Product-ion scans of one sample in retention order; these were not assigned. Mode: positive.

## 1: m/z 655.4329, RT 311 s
strong (>30%): 325.2543 371.2596 389.2700
medium (5-30%): 98.9846 147.1181 252.2356 307.2404 326.2581 335.2404 353.2495 372.2657 390.2751 655.4323
weak (<5%): 145.1025 197.1318 213.1694 270.2453 391.2836

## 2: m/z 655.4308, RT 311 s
strong (>30%): 325.2524 371.2579 389.2679
medium (5-30%): 98.9853 145.1035 147.1190 241.1854 252.2343 253.2392 270.2415 307.2453 326.2621 335.2319 353.2474 372.2602 390.2723 653.2733 655.4339

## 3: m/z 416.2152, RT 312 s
strong (>30%): 119.0862
medium (5-30%): 120.0905 135.0810
weak (<5%): 107.0867 129.0555 133.0659 147.0668 281.1377 416.2156

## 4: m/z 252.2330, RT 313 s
strong (>30%): 252.2324
medium (5-30%): 81.0706 83.0833 91.0544 96.0840 119.0895 129.0703 130.0749 131.0903 178.0512 205.0993 218.1959 236.2041
weak (<5%): 97.1033 143.0843 178.9912 197.0487 234.1353

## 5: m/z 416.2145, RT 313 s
strong (>30%): 119.0868
medium (5-30%): 120.0897 129.0581 135.0812
weak (<5%): 85.0291 87.0445 107.0836 111.0482 136.0832 147.0651 281.1541 391.1456 414.2730 416.2108

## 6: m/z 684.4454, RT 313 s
strong (>30%): 252.2328 270.2439
medium (5-30%): 89.0604 119.0875 131.0915 171.1367 253.2343 254.1946 269.0500 271.2505 357.1519 358.7449 463.3427 468.2967 556.9940 626.2743 664.0390 684.4545

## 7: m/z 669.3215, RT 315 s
strong (>30%): 357.1514
medium (5-30%): 134.1034 247.1355 265.1791 323.2538 324.3034 326.1949 343.1349 358.1483 359.0578 375.1926 413.2568 430.1679 538.2099 543.6765 548.2739 560.2603 589.3611

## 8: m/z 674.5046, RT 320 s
strong (>30%): 674.5033
medium (5-30%): 85.0653 101.0978 117.0919 123.1201 157.0988 193.1251 253.2194 302.2408 312.2625 357.1472 357.1715 457.1808 581.3251 633.4173 657.4139 658.4652 672.4575

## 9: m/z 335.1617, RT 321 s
strong (>30%): 335.1615
medium (5-30%): 80.0464 89.0629 113.0913 115.0545 124.0035 135.1163 165.0542 183.1445 191.1811 205.0954 226.1893 256.1620 331.8673 333.1557

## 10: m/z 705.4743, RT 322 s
strong (>30%): 357.2796 358.2806
medium (5-30%): 209.1565 215.1782 253.2155 339.2679 375.2866 376.2957
weak (<5%): 95.0848 133.0927 149.0974 189.1647 201.1662 211.1436 261.1862 305.2602 323.2480 702.4324

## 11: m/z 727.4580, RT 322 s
strong (>30%): 415.2805
medium (5-30%): 303.2440 323.2656 413.2690 416.2844 417.2787 433.1710 433.2967 665.3165 724.3220 724.4380 725.3405
weak (<5%): 87.0430 185.1523 189.1305 196.1372 335.2204 716.3919

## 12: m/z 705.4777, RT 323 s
strong (>30%): 357.2795 358.2850
medium (5-30%): 161.1342 175.1498 215.1801 320.2397 337.2531 339.2684 355.2621 356.2676 373.2745 375.2922
weak (<5%): 201.1741 340.2774 357.1523 359.2839 374.2872 703.3925

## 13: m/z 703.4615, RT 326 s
strong (>30%): 355.2647 357.2795 373.2732
medium (5-30%): 175.1464 177.1301 191.1452 215.1808 226.1720 269.2161 337.2541 338.2600 356.2665 357.1430 358.2828 374.2789 375.2860
weak (<5%): 147.1214 162.0345

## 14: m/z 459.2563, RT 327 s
strong (>30%): 459.2580
medium (5-30%): 269.1971 287.2008
weak (<5%): 81.0688 177.1665 195.1431 217.1698 230.9180 256.9559 269.1771 270.1971 335.1468 397.2668 398.3443 414.3865 435.1684 444.6601 457.2713

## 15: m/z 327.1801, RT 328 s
strong (>30%): 327.1761
medium (5-30%): 91.0539 93.0726 131.0846 133.0963 137.0971 147.1202 161.1325 199.0441 208.1792 247.1270 284.2921 289.2527 293.1970 311.1396 311.1790 315.0497 325.2068

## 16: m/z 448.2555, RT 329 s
strong (>30%): 448.2525
medium (5-30%): 109.1023 116.0707 132.0133 157.1003 359.0461 388.2242 401.1641 403.1230 403.1744 405.1645 419.1805 421.1367 426.1367 428.1365 442.2039 444.1477 445.2980

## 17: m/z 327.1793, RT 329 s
strong (>30%): 327.1799
medium (5-30%): 95.0875 103.0269 105.0724 121.0982 147.1262 148.0837 149.1257 153.1294 171.0081 192.9585 207.1709 225.1321 233.1943 251.0692 265.2147 308.2240 325.1651

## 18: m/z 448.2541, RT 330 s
strong (>30%): 132.0110 448.2529
medium (5-30%): 119.0878 121.1068 122.0239 126.0360 155.8919 177.0025 240.9869 371.2491 375.0955 383.1537 393.1000 402.2388 419.1757 421.1365 437.1880 444.1483

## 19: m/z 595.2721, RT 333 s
strong (>30%): 595.2700
medium (5-30%): 147.1171 165.0772 179.1548 203.0908 212.1541 243.1584 330.2346 335.2211 355.1856 357.1462 437.5287 475.2321 481.2656 521.1740 535.2513 584.3452 592.3353

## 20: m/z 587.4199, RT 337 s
strong (>30%): 199.1703
medium (5-30%): 200.1741 569.3899 587.4202
weak (<5%): 89.0602 133.0875 201.1766 570.3911

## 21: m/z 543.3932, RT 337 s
strong (>30%): 199.1703
medium (5-30%): 200.1745 525.3639 543.3928
weak (<5%): 89.0603 133.0866 526.3691

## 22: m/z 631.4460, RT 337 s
strong (>30%): 199.1707
medium (5-30%): 89.0606 133.0865 200.1733 613.4153 631.4476
weak (<5%): 614.4135

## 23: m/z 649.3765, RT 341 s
strong (>30%): 649.3761
weak (<5%): 131.0858 133.0883 143.0865 199.1326 199.1751 200.1731 227.1989 284.0900 314.2932 406.2726 407.2536 467.2663 525.3013 643.3132 646.4199 647.3769 647.4444

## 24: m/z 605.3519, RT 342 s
strong (>30%): 605.3477
medium (5-30%): 547.3399
weak (<5%): 112.0428 135.0833 209.0986 227.2019 237.0719 287.1664 315.1872 318.2455 363.2663 399.1366 416.0685 525.0357 525.2936 548.3482 556.3656 600.3511

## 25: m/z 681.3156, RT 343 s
strong (>30%): 679.4232
medium (5-30%): 227.1970 371.1624 681.3090
weak (<5%): 89.0621 93.0706 177.0361 199.1748 309.1836 339.2711 352.1699 501.2552 538.3295 551.3138 561.2678 621.2906 679.2740 679.6920

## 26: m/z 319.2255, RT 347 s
strong (>30%): 319.2253
medium (5-30%): 81.0740 111.0822 120.0806 131.0837 191.1433 227.0405 260.1376 301.2171
weak (<5%): 221.1544 235.0282 317.2143

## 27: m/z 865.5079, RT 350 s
strong (>30%): 171.1369 865.5054
medium (5-30%): 87.0422 118.0629 215.1299 218.1187 247.1404 250.1216 313.2193 394.2412 523.1398 782.5082 861.3699 861.6172 862.5623 863.1805 863.4890 863.9592

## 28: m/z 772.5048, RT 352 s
strong (>30%): 171.1390 215.1276 772.5013
medium (5-30%): 117.0895 175.1346 216.1308 233.1758 281.2488 282.2526 297.2521 303.1824 314.2723 367.2752 371.1828 379.2247 693.2121 729.9367 769.3990

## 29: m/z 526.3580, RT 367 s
strong (>30%): 199.1699 203.1797 465.2448 526.3577
medium (5-30%): 89.0605 177.1161 200.1758 204.1819 221.1854 263.2066 285.1741 287.2401 288.2404 405.2192 435.2807 463.2710 524.3666 524.8416

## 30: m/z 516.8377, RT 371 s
strong (>30%): 227.2017
medium (5-30%): 89.0601 121.0655 133.0855 155.0994 177.1139 228.2076
weak (<5%): 80.0550 85.1030 87.0439 102.0697 144.0783 166.0947 221.1467 289.1930 508.3279 508.8255 516.8326

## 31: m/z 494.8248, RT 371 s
strong (>30%): 227.2021
medium (5-30%): 89.0600 133.0864 177.1113 183.1758 228.2048
weak (<5%): 95.0844 109.1018 144.0792 232.1276 243.1543 254.1442 265.1642 323.2111 486.3072 494.8217

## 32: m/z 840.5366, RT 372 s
strong (>30%): 840.5373
medium (5-30%): 837.5040
weak (<5%): 133.0869 227.2026 228.2047 229.2077 639.3595 836.5879 837.5851 838.0089 838.5007

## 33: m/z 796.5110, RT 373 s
strong (>30%): 796.5113
weak (<5%): 227.2021 228.2049 595.3327 792.5510 793.4744 793.9793 794.4818

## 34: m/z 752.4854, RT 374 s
strong (>30%): 752.4852
weak (<5%): 227.2013 228.2036 551.3043 749.4494 749.9472

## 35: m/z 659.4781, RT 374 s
strong (>30%): 227.2017
medium (5-30%): 89.0601 133.0868 228.2058 641.4468 659.4767
weak (<5%): 177.1132 642.4515

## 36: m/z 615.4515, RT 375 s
strong (>30%): 227.2020
medium (5-30%): 133.0871 228.2056 597.4216 615.4518
weak (<5%): 89.0603 177.1134 598.4246

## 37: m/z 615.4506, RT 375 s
strong (>30%): 227.2020
medium (5-30%): 133.0867 228.2050 597.4213 598.4234 615.4514
weak (<5%): 89.0604 177.1131

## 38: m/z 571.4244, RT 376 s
strong (>30%): 227.2018
medium (5-30%): 228.2051 553.3950 571.4243
weak (<5%): 89.0606 133.0870 177.1126 554.3984

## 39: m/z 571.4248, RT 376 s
strong (>30%): 227.2019
medium (5-30%): 228.2053 553.3943 571.4235
weak (<5%): 89.0602 133.0869 177.1137 554.3976

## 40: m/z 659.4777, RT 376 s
strong (>30%): 227.2019
medium (5-30%): 89.0602 133.0867 228.2056 641.4473 659.4773
weak (<5%): 177.1133 463.2526 642.4499

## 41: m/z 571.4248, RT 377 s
strong (>30%): 227.2019
medium (5-30%): 228.2050 553.3947 571.4244
weak (<5%): 89.0606 133.0871 554.3972

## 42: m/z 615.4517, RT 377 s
strong (>30%): 227.2018
medium (5-30%): 228.2055 597.4218 615.4501
weak (<5%): 89.0602 133.0866 177.1138 598.4232

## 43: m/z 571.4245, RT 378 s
strong (>30%): 227.2018
medium (5-30%): 228.2053 553.3951 571.4246
weak (<5%): 89.0606 133.0868 554.3982

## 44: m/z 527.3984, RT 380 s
strong (>30%): 227.2018
medium (5-30%): 228.2048 509.3684 527.3976
weak (<5%): 89.0601 133.0862 510.3737

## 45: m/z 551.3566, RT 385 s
strong (>30%): 551.3542
medium (5-30%): 227.2031 493.2791
weak (<5%): 89.0605 121.0656 133.0869 135.1147 231.2116 232.2157 313.2178 373.2299 433.2573 434.2581 465.2420 472.3009 489.2870 494.2809 531.3769

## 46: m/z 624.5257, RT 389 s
strong (>30%): 323.2567 622.0288
medium (5-30%): 324.2598
weak (<5%): 325.2622 540.0066

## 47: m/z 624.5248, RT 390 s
strong (>30%): 323.2567 622.0285
medium (5-30%): 324.2603
weak (<5%): 325.2630 540.0065

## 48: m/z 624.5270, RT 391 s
strong (>30%): 323.2568 622.0292
medium (5-30%): 324.2599
weak (<5%): 325.2627 540.0058

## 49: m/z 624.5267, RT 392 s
strong (>30%): 323.2569 622.0292
medium (5-30%): 324.2601
weak (<5%): 325.2637 540.0067

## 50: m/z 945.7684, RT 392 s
strong (>30%): 345.2384
medium (5-30%): 346.2435 645.5065 646.5059
weak (<5%): 641.4885

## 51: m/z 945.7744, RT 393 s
strong (>30%): 345.2391
medium (5-30%): 346.2441 645.5042
weak (<5%): 343.2207 347.2472 641.5007 646.5042

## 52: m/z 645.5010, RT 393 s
strong (>30%): 345.2407
medium (5-30%): 89.0599 133.0841 177.1185 227.1994 254.1472 283.2452 301.2782 303.2380 346.2424 346.2693 347.2468 451.2327 627.6983 628.4926 642.3417 643.3517 643.4035

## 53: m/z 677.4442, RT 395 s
strong (>30%): 675.4601 677.4411
medium (5-30%): 133.0849 247.2077 374.2785 375.2039 377.2660 519.3141 561.3275 619.3412 673.4630 674.4471 675.3621 675.4092 675.9202
weak (<5%): 186.1371 190.1273 620.3489

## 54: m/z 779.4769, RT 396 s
strong (>30%): 779.4783
medium (5-30%): 227.2011 321.2479 325.2764 775.4844 776.5039 777.5004
weak (<5%): 177.1143 205.1147 228.2071 283.2635 326.2840 464.2736 579.3068 723.3995 770.4601 776.4296 777.9621

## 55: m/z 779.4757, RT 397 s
strong (>30%): 779.4758
medium (5-30%): 227.2012 775.5336 777.4874
weak (<5%): 89.0591 133.0849 188.1077 228.2087 321.2342 325.2751 483.3101 579.2961 601.3499 603.3553 723.4008 775.4489 776.4818 776.5196

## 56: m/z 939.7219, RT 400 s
strong (>30%): 343.2226
medium (5-30%): 344.2276 641.4713 642.4776
weak (<5%): 643.4780 937.6086

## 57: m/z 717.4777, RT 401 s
strong (>30%): 717.4756
medium (5-30%): 227.2009
weak (<5%): 117.0958 200.1365 210.1176 228.2060 283.2701 307.2689 310.2762 326.2723 406.2738 419.2224 419.2823 535.3145 655.3816 714.4827 715.4544 715.9542

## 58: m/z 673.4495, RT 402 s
strong (>30%): 673.4495
medium (5-30%): 227.2023 228.2031 670.4147
weak (<5%): 81.0702 89.0554 117.0907 133.0885 198.0212 220.0391 255.2381 283.2624 343.2243 375.1975 379.2516 380.2647 597.3682 671.4503

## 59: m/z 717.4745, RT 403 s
strong (>30%): 717.4750
medium (5-30%): 227.2010
weak (<5%): 133.0887 135.1147 171.1124 221.1333 243.1528 254.1460 284.2179 291.2413 308.3086 309.2868 321.1653 419.2285 519.1260 714.0062 714.3712 714.5115

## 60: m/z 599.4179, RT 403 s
strong (>30%): 227.2014
medium (5-30%): 228.2057 255.2337 299.2613 599.4194
weak (<5%): 177.1174 281.2507

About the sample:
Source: Homo sapiens
MS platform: maXis
Study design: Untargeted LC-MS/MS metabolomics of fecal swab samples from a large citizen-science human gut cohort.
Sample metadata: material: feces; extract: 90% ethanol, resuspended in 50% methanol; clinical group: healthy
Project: AmericanGut3K dataset
Tags: Fecal
Repository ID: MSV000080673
